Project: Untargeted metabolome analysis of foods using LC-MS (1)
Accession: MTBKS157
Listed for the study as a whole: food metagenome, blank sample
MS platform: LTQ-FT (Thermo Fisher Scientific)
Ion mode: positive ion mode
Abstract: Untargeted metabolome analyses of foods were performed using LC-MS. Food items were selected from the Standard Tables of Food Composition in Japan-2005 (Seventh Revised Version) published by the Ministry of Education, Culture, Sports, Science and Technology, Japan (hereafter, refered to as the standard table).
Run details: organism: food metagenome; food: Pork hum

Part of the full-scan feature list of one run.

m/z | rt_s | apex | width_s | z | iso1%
789.437 | 2595 | 1.0e5 | 16 | 1 | 56
640.356 | 2595 | 7.9e4 | 16 | - | -
849.740 | 2595 | 7.8e4 | 12 | 3 | 92
917.152 | 2595 | 6.8e4 | 18 | - | -
1152.881 | 2596 | 1.5e5 | 14 | 3 | 181
1140.573 | 2596 | 9.1e4 | 26 | - | -
832.450 | 2596 | 6.7e4 | 9 | 2 | 78
747.378 | 2596 | 5.9e4 | 9 | - | -
1120.065 | 2596 | 5.4e4 | 12 | 2 | 117
1099.551 | 2598 | 1.7e5 | 11 | 2 | 134
865.163 | 2598 | 6.0e4 | 14 | - | -
854.456 | 2598 | 5.6e4 | 14 | - | -
780.985 | 2598 | 5.3e4 | 9 | - | -
823.088 | 2600 | 1.4e5 | 30 | 3 | 158
755.823 | 2600 | 8.8e4 | 18 | 2 | 67
695.640 | 2600 | 8.6e4 | 13 | 2 | 77
1114.041 | 2600 | 8.4e4 | 9 | 2 | 96
1237.614 | 2600 | 7.7e4 | 11 | 2 | 113
876.980 | 2600 | 7.3e4 | 16 | - | -
1016.506 | 2600 | 5.8e4 | 13 | - | -
1140.323 | 2600 | 5.1e4 | 25 | - | -
576.304 | 2600 | 5.1e4 | 7 | - | -
750.673 | 2602 | 7.0e4 | 11 | 2 | 52
695.389 | 2602 | 6.2e4 | 14 | 2 | 116
865.412 | 2602 | 5.9e4 | 11 | - | -
874.211 | 2602 | 5.3e4 | 7 | - | -
772.401 | 2604 | 8.1e4 | 12 | 2 | 87
1108.809 | 2604 | 6.8e4 | 16 | - | -
1036.949 | 2606 | 7.5e4 | 14 | - | -
1037.151 | 2606 | 7.5e4 | 10 | - | -
987.196 | 2606 | 7.1e4 | 27 | - | -
1036.748 | 2606 | 7.0e4 | 18 | - | -
846.311 | 2606 | 6.0e4 | 17 | - | -
1036.547 | 2607 | 1.2e5 | 10 | 1 | 20
884.140 | 2607 | 1.0e5 | 12 | 3 | 171
756.419 | 2607 | 7.3e4 | 17 | - | -
692.391 | 2607 | 7.1e4 | 9 | 3 | 120
1029.988 | 2607 | 7.0e4 | 10 | - | -
714.364 | 2607 | 5.2e4 | 11 | - | -
756.084 | 2609 | 1.6e5 | 25 | - | -
824.090 | 2609 | 9.9e4 | 27 | - | -
987.028 | 2609 | 9.3e4 | 14 | - | -
1029.739 | 2609 | 8.8e4 | 12 | 2 | 95
1036.346 | 2609 | 8.5e4 | 12 | 1 | 48
906.899 | 2609 | 6.7e4 | 25 | - | -
887.151 | 2609 | 6.0e4 | 9 | 3 | 114
755.581 | 2609 | 5.6e4 | 16 | - | -
1372.648 | 2609 | 5.6e4 | 9 | - | -
987.530 | 2609 | 5.2e4 | 18 | - | -
755.916 | 2611 | 1.5e5 | 23 | 3 | 69
986.862 | 2611 | 9.4e4 | 12 | - | -
907.099 | 2611 | 8.0e4 | 14 | - | -
854.475 | 2611 | 6.3e4 | 14 | 2 | 103
889.439 | 2611 | 5.7e4 | 12 | - | -
906.699 | 2611 | 5.3e4 | 19 | - | -
509.309 | 2612 | 7.7e4 | 12 | 2 | 47
840.485 | 2612 | 6.4e4 | 12 | - | -
1082.173 | 2612 | 5.1e4 | 16 | - | -
652.412 | 2614 | 1.6e5 | 12 | 1 | 28
755.750 | 2614 | 1.3e5 | 21 | 2 | 82
772.633 | 2614 | 8.8e4 | 12 | - | -
901.320 | 2614 | 7.5e4 | 16 | - | -
773.031 | 2614 | 5.3e4 | 16 | - | -
498.329 | 2616 | 1.1e5 | 14 | - | -
772.831 | 2616 | 7.7e4 | 12 | - | -
772.431 | 2616 | 7.1e4 | 12 | - | -
969.866 | 2618 | 1.5e5 | 9 | 3 | 133
1027.944 | 2618 | 6.1e4 | 9 | 2 | 99
519.114 | 2619 | 1.2e5 | 16 | 1 | 26
887.436 | 2619 | 5.7e4 | 16 | - | -
686.830 | 2621 | 5.9e4 | 18 | 2 | 70
906.473 | 2623 | 9.1e4 | 11 | - | -
906.223 | 2623 | 6.1e4 | 15 | 2 | 89
774.203 | 2627 | 6.8e4 | 13 | - | -
1007.505 | 2629 | 1.6e5 | 11 | 2 | 85
677.675 | 2629 | 1.0e5 | 11 | 3 | 79
1108.535 | 2629 | 8.8e4 | 13 | 2 | 166
995.293 | 2629 | 6.8e4 | 11 | - | -
788.137 | 2629 | 6.0e4 | 9 | - | -
799.720 | 2629 | 5.7e4 | 11 | 3 | 107
1050.182 | 2631 | 1.5e5 | 11 | 3 | 173
938.750 | 2631 | 1.3e5 | 9 | 1 | 72
736.434 | 2631 | 1.2e5 | 13 | 1 | 29
779.438 | 2631 | 7.7e4 | 15 | 2 | 80
866.327 | 2631 | 6.9e4 | 23 | - | -
971.266 | 2631 | 6.5e4 | 13 | - | -
950.780 | 2631 | 6.2e4 | 18 | 3 | 171
739.358 | 2631 | 5.3e4 | 13 | 3 | 100
1063.515 | 2632 | 1.1e5 | 11 | 2 | 144
971.013 | 2632 | 7.6e4 | 11 | - | -
1097.150 | 2632 | 6.4e4 | 13 | - | -
1052.564 | 2632 | 6.0e4 | 24 | - | -
909.160 | 2632 | 5.9e4 | 9 | - | -
866.758 | 2634 | 7.3e4 | 9 | - | -
1096.949 | 2634 | 6.0e4 | 13 | - | -
709.679 | 2634 | 5.9e4 | 7 | 3 | 77
947.028 | 2634 | 5.4e4 | 11 | - | -
1052.078 | 2636 | 6.9e4 | 7 | - | -
1088.172 | 2636 | 5.9e4 | 9 | - | -
1096.740 | 2636 | 5.1e4 | 14 | - | -
595.167 | 2638 | 1.4e5 | 25 | - | -
920.993 | 2638 | 6.3e4 | 11 | 2 | 81
866.470 | 2638 | 6.0e4 | 27 | - | -
927.417 | 2638 | 6.0e4 | 14 | 2 | 110
808.430 | 2638 | 5.5e4 | 5 | - | -
851.085 | 2638 | 5.2e4 | 7 | 3 | 92
1051.821 | 2638 | 5.1e4 | 7 | 2 | 86
876.469 | 2640 | 1.4e5 | 16 | 3 | 105
717.747 | 2640 | 1.0e5 | 11 | 3 | 115
723.160 | 2640 | 7.1e4 | 14 | 2 | 132
750.759 | 2641 | 1.0e5 | 12 | 3 | 156
727.080 | 2641 | 6.9e4 | 14 | 3 | 148
852.418 | 2641 | 6.9e4 | 14 | - | -
723.412 | 2643 | 1.3e5 | 13 | 2 | 61
764.090 | 2643 | 5.8e4 | 9 | - | -
1141.894 | 2643 | 5.5e4 | 16 | 3 | 189
767.469 | 2645 | 7.2e4 | 12 | - | -
855.904 | 2645 | 7.0e4 | 11 | 2 | 87
766.985 | 2645 | 5.9e4 | 14 | - | -
853.295 | 2645 | 5.6e4 | 16 | - | -
852.668 | 2647 | 1.3e5 | 14 | 2 | 58
852.918 | 2647 | 1.0e5 | 14 | - | -
723.372 | 2647 | 5.7e4 | 9 | - | -
687.350 | 2647 | 5.6e4 | 12 | 2 | 90
827.420 | 2648 | 1.1e5 | 12 | 3 | 138
1207.235 | 2648 | 7.4e4 | 12 | 3 | 133
821.199 | 2648 | 5.1e4 | 16 | - | -
884.419 | 2650 | 7.0e4 | 14 | 1 | 59
1205.164 | 2650 | 6.3e4 | 12 | 2 | 125
1240.684 | 2650 | 6.2e4 | 14 | 2 | 171
683.665 | 2650 | 5.8e4 | 9 | 1 | 54
683.835 | 2652 | 1.9e5 | 12 | 2 | 50
684.002 | 2652 | 1.4e5 | 14 | 3 | 68
932.499 | 2652 | 1.3e5 | 18 | 3 | 116
820.201 | 2652 | 1.0e5 | 14 | 1 | 71
820.402 | 2654 | 1.9e5 | 18 | 1 | 24
684.169 | 2654 | 1.1e5 | 12 | - | -
885.479 | 2654 | 8.8e4 | 11 | - | -
696.439 | 2654 | 8.3e4 | 16 | - | -
884.919 | 2655 | 7.8e4 | 14 | 2 | 53
938.521 | 2657 | 6.7e4 | 18 | 1 | 46
918.707 | 2657 | 6.3e4 | 14 | - | -
738.045 | 2657 | 5.6e4 | 16 | 3 | 124
704.689 | 2659 | 8.7e4 | 11 | 3 | 64
920.003 | 2661 | 1.2e5 | 7 | 2 | 67
704.358 | 2661 | 1.1e5 | 11 | 3 | 90
969.299 | 2661 | 6.6e4 | 11 | - | -
946.022 | 2661 | 6.5e4 | 11 | 2 | 84
852.749 | 2663 | 9.1e4 | 15 | 3 | 187
946.275 | 2663 | 6.7e4 | 13 | - | -
538.361 | 2664 | 2.0e5 | 17 | 1 | 28
1278.618 | 2664 | 9.0e4 | 11 | 2 | 161
948.508 | 2664 | 7.4e4 | 13 | 2 | 135
920.335 | 2664 | 6.7e4 | 20 | - | -
919.834 | 2664 | 5.1e4 | 16 | 3 | 108
1104.791 | 2666 | 8.4e4 | 19 | - | -
1104.586 | 2666 | 5.7e4 | 20 | - | -
1104.386 | 2666 | 5.5e4 | 11 | - | -
526.817 | 2668 | 1.4e5 | 13 | 2 | 52
892.250 | 2668 | 7.5e4 | 11 | - | -
780.461 | 2668 | 7.5e4 | 11 | 1 | 40
882.900 | 2668 | 5.5e4 | 15 | - | -
784.085 | 2670 | 5.9e4 | 24 | - | -
1017.215 | 2670 | 5.6e4 | 8 | 3 | 109
893.684 | 2672 | 1.4e5 | 13 | - | -
893.434 | 2672 | 9.1e4 | 11 | 2 | 153
894.185 | 2672 | 6.7e4 | 15 | - | -
828.435 | 2672 | 5.3e4 | 27 | - | -
540.331 | 2674 | 8.9e4 | 23 | - | -
799.411 | 2674 | 5.9e4 | 13 | - | -
611.284 | 2674 | 5.8e4 | 11 | - | -
799.599 | 2674 | 5.6e4 | 10 | - | -
827.768 | 2674 | 5.3e4 | 19 | - | -
799.798 | 2674 | 5.2e4 | 10 | - | -
927.962 | 2676 | 2.0e5 | 16 | - | -
933.791 | 2678 | 1.6e5 | 12 | 3 | 131
797.792 | 2678 | 1.5e5 | 14 | 3 | 166
928.296 | 2678 | 1.2e5 | 14 | - | -
927.295 | 2678 | 6.1e4 | 18 | - | -
927.460 | 2680 | 1.5e5 | 16 | 3 | 174
1113.354 | 2680 | 9.9e4 | 11 | - | -
568.299 | 2680 | 8.1e4 | 19 | 1 | 30
1113.155 | 2680 | 8.0e4 | 11 | - | -
529.806 | 2680 | 7.3e4 | 18 | 2 | 58
1092.585 | 2680 | 6.2e4 | 10 | 3 | 113
1190.575 | 2680 | 6.0e4 | 10 | 3 | 201
1112.749 | 2680 | 6.0e4 | 19 | 1 | 57
916.449 | 2681 | 8.2e4 | 10 | 2 | 78
1112.955 | 2681 | 6.7e4 | 16 | - | -
754.776 | 2681 | 5.4e4 | 16 | 3 | 122
775.942 | 2683 | 6.4e4 | 23 | - | -
789.453 | 2683 | 5.0e4 | 14 | - | -
1251.676 | 2686 | 6.8e4 | 14 | 2 | 100
757.663 | 2686 | 6.6e4 | 16 | 2 | 52
858.459 | 2686 | 6.3e4 | 16 | 1 | 44
1251.423 | 2686 | 5.2e4 | 16 | 2 | 239
757.913 | 2686 | 5.1e4 | 16 | - | -
584.358 | 2688 | 7.5e4 | 14 | - | -
1001.540 | 2690 | 8.3e4 | 12 | 1 | 33
771.882 | 2690 | 7.1e4 | 10 | - | -
